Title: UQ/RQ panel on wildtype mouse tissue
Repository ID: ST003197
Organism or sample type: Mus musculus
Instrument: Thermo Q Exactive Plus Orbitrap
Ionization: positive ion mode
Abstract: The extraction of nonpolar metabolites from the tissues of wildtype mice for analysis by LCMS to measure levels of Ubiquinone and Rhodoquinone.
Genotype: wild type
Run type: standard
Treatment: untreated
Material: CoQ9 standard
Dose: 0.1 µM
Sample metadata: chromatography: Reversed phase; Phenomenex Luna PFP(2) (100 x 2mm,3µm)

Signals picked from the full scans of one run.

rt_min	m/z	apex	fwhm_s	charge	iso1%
6.97	628.5	2.3e4	7	-	-
6.97	657.5	2.1e4	4	-	-
6.97	757.6	1.5e4	18	-	-
6.97	767.5	1.4e4	44	-	-
6.97	639.6	1.3e4	15	-	-
6.97	849.6	1.1e4	31	-	-
6.97	731.5	9.7e3	24	-	-
6.97	618.6	9.5e3	6	-	-
6.98	649.5	2.4e4	90	-	-
6.98	857.7	2.3e4	7	-	-
6.98	967.7	1.9e4	11	-	-
6.98	656.5	1.2e4	6	-	-
6.98	610.2	1.2e4	15	-	-
6.98	780.6	9.2e3	44	-	-
6.98	743.5	8.2e3	6	-	-
6.99	626.7	1.6e4	5	-	-
7.00	874.3	3.4e4	10	1	79
7.00	662.7	1.2e4	12	-	-
7.01	857.2	2.0e4	9	1	46
7.01	724.6	8.8e3	6	-	-
7.02	704.5	1.1e4	136	-	-
7.03	838.2	1.5e4	10	1	38
7.03	758.6	1.3e4	36	-	-
7.03	744.6	1.1e4	47	-	-
7.03	771.6	1.0e4	4	-	-
7.04	604.6	2.3e4	48	-	-
7.04	657.5	1.5e4	6	-	-
7.04	971.7	1.1e4	18	-	-
7.05	833.6	8.8e3	6	-	-
7.05	973.7	8.2e3	8	-	-
7.06	628.5	2.6e4	7	-	-
7.06	844.7	1.0e4	41	-	-
7.07	943.7	2.2e4	49	-	-
7.07	773.6	1.5e4	3	-	-
7.07	633.6	1.1e4	22	-	-
7.07	771.6	1.1e4	6	-	-
7.08	656.5	1.1e4	9	-	-
7.08	700.6	1.0e4	15	-	-
7.09	697.6	1.8e4	4	-	-
7.10	638.6	2.5e4	6	-	-
7.10	646.8	1.6e4	5	-	-
7.10	641.6	9.8e3	9	-	-
7.10	888.7	9.4e3	7	-	-
7.10	648.8	8.3e3	25	-	-
7.11	681.5	4.0e4	47	-	-
7.11	661.5	1.1e4	10	-	-
7.11	853.7	8.6e3	5	-	-
7.12	668.6	3.7e4	2	-	-
7.12	843.7	1.8e4	15	-	-
7.12	698.8	1.2e4	5	-	-
7.12	627.7	9.6e3	17	-	-
7.14	657.5	1.7e4	2	-	-
7.14	618.6	9.4e3	6	-	-
7.14	743.5	8.8e3	13	-	-
7.14	849.6	8.6e3	13	-	-
7.15	610.6	2.3e4	8	-	-
7.15	773.6	1.7e4	4	-	-
7.15	899.7	1.6e4	4	-	-
7.15	662.6	1.3e4	3	-	-
7.15	741.6	1.1e4	12	-	-
7.15	631.5	1.1e4	4	-	-
7.16	668.6	3.8e4	3	-	-
7.16	763.6	9.5e3	57	-	-
7.17	689.5	9.9e3	17	-	-
7.20	751.5	1.6e4	119	-	-
7.20	657.5	1.5e4	4	-	-
7.20	832.6	1.2e4	29	-	-
7.20	639.6	1.1e4	6	-	-
7.20	698.8	1.1e4	5	-	-
7.20	743.6	9.1e3	4	-	-
7.21	626.7	2.0e4	6	-	-
7.21	610.6	1.9e4	3	-	-
7.23	857.7	2.6e4	15	-	-
7.23	787.6	2.4e4	51	-	-
7.23	630.8	2.4e4	69	-	-
7.23	646.8	2.2e4	10	-	-
7.23	853.6	1.9e4	3	-	-
7.23	600.6	1.6e4	38	-	-
7.23	782.7	1.5e4	7	-	-
7.23	769.6	1.4e4	19	-	-
7.23	771.6	1.4e4	9	-	-
7.23	757.6	1.3e4	7	-	-
7.23	814.6	1.3e4	14	-	-
7.23	656.5	1.3e4	3	-	-
7.23	714.7	1.3e4	8	-	-
7.23	959.7	1.3e4	45	-	-
7.23	877.7	1.2e4	17	1	75
7.23	729.4	1.2e4	12	-	-
7.23	970.7	1.2e4	42	-	-
7.23	662.7	1.2e4	12	-	-
7.23	770.6	1.2e4	7	-	-
7.23	828.6	1.2e4	12	-	-
7.23	834.6	1.0e4	31	-	-
7.23	618.6	1.0e4	6	-	-
7.23	807.5	9.9e3	7	-	-
7.23	798.6	9.5e3	13	-	-
7.23	958.7	8.5e3	4	-	-
7.23	817.6	8.4e3	13	1	74
7.23	852.7	8.3e3	12	-	-
7.24	628.5	2.5e4	9	-	-
7.24	773.6	1.6e4	15	-	-
7.24	730.7	1.2e4	20	-	-
7.24	643.5	8.8e3	29	-	-
7.25	696.6	2.8e4	4	-	-
7.25	766.8	1.1e4	24	-	-
7.26	626.7	3.0e4	4	-	-
7.26	641.6	8.8e3	6	-	-
7.27	860.7	9.5e3	36	-	-
7.27	829.6	9.5e3	15	-	-
7.28	696.6	2.9e4	2	-	-
7.28	657.5	1.4e4	3	-	-
7.28	610.2	1.3e4	17	-	-
7.29	753.5	1.3e4	19	-	-
7.29	815.6	1.0e4	6	-	-
7.30	631.6	9.1e3	4	-	-
7.31	627.7	1.4e4	8	-	-
7.31	853.7	8.5e3	5	-	-
7.32	969.7	1.3e4	30	-	-
7.32	846.6	1.0e4	7	-	-
7.32	826.6	9.6e3	4	-	-
7.32	676.5	9.1e3	4	-	-
7.33	696.6	2.8e4	6	-	-
7.33	628.5	2.0e4	6	-	-
7.33	888.7	1.5e4	19	-	-
7.33	657.5	1.5e4	4	-	-
7.33	714.7	1.1e4	10	-	-
7.33	692.5	8.5e3	27	-	-
7.34	857.7	2.6e4	6	-	-
7.34	845.6	9.9e3	43	-	-
7.34	639.6	9.7e3	9	-	-
7.34	662.7	9.5e3	7	-	-
7.34	743.5	9.5e3	10	-	-
7.34	798.6	9.2e3	30	-	-
7.36	641.6	9.7e3	11	-	-
7.37	644.5	2.4e4	38	-	-
7.37	697.7	1.5e4	17	1	67
7.38	857.7	2.4e4	7	-	-
7.38	659.5	1.4e4	3	-	-
7.38	781.6	1.4e4	4	-	-
7.38	877.7	1.1e4	18	1	53
7.38	656.5	1.1e4	7	-	-
7.38	771.6	1.0e4	2	-	-
7.38	615.5	9.0e3	23	-	-
7.38	682.8	9.0e3	11	-	-
7.39	638.6	2.3e4	7	-	-
7.42	668.6	4.1e4	3	-	-
7.42	829.6	1.1e4	7	-	-
7.42	815.6	9.9e3	14	-	-
7.42	807.6	8.8e3	12	-	-
7.43	629.5	1.9e4	7	-	-
7.43	657.5	1.9e4	4	-	-
7.43	843.7	1.2e4	9	-	-
7.43	771.6	9.9e3	3	-	-
7.44	750.8	1.3e4	17	-	-
7.44	797.6	1.3e4	8	-	-
7.45	613.6	2.8e4	10	-	-
7.45	628.5	2.3e4	7	-	-
7.45	646.8	1.7e4	11	1	28
7.45	698.8	1.5e4	6	-	-
7.45	773.6	1.3e4	9	-	-
7.45	714.7	1.2e4	4	-	-
7.45	662.7	8.9e3	5	-	-
7.45	852.7	8.8e3	5	-	-
7.46	610.6	2.3e4	5	-	-
7.46	860.7	8.3e3	31	-	-
7.47	703.4	3.0e4	3	-	-
7.48	829.6	8.7e3	3	-	-
7.48	771.6	8.7e3	7	-	-
7.48	862.7	8.3e3	44	-	-
7.49	840.7	1.5e4	63	-	-
7.49	659.5	1.4e4	7	-	-
7.50	782.7	1.1e4	13	-	-
7.50	662.7	1.0e4	5	-	-
7.50	648.8	1.0e4	12	-	-
7.51	888.8	1.2e4	9	-	-
7.51	846.6	9.8e3	14	-	-
7.52	668.6	3.9e4	5	-	-
7.52	661.5	1.3e4	14	-	-
7.52	845.6	8.6e3	12	-	-
7.53	628.5	2.2e4	6	-	-
7.53	857.7	1.8e4	4	-	-
7.53	743.5	8.5e3	6	-	-
7.54	698.7	9.3e3	4	-	-
7.54	966.7	8.5e3	8	-	-
7.55	657.5	1.2e4	3	-	-
7.56	613.6	2.4e4	2	-	-
7.56	610.6	2.2e4	2	-	-
7.56	641.6	1.2e4	8	-	-
7.56	694.5	8.1e3	23	-	-
7.58	646.8	1.8e4	15	-	-
7.58	600.6	1.6e4	51	-	-
7.58	714.7	1.4e4	9	-	-
7.58	745.6	1.1e4	6	-	-
7.58	784.6	1.1e4	11	-	-
7.58	968.7	9.3e3	3	-	-
7.58	817.5	8.3e3	18	-	-
7.58	849.6	8.3e3	26	-	-
7.58	964.7	8.2e3	11	-	-
7.59	857.7	2.2e4	3	-	-
7.59	659.5	1.3e4	5	-	-
